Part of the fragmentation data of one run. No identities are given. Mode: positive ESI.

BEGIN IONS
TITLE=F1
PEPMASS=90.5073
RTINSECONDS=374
88.006 100
85.502 33
84.946 25
END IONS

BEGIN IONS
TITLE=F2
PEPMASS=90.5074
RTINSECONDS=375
88.004 100
85.505 72
END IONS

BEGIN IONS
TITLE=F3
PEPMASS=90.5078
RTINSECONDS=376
78.998 100
74.937 40
END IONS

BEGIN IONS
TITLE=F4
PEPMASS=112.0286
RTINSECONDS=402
109.015 14
108.959 19
107.013 37
106.017 15
102.957 6
100.994 14
100.944 10
100.925 9
100.130 7
98.946 10
98.009 100
97.009 94
93.021 60
90.950 14
90.000 11
88.999 15
88.952 7
88.002 11
84.015 48
82.979 11
77.008 18
75.011 10
74.975 10
END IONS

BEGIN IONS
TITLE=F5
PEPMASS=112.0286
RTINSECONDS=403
107.015 14
106.017 24
104.965 5
101.946 7
100.946 7
99.007 6
98.941 3
98.008 44
97.009 56
93.021 100
90.948 28
89.002 7
88.954 29
88.009 9
84.015 30
83.975 7
82.980 20
80.014 7
79.996 16
79.016 7
79.001 8
75.010 24
END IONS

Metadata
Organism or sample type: Mus musculus
MS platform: maXis
Run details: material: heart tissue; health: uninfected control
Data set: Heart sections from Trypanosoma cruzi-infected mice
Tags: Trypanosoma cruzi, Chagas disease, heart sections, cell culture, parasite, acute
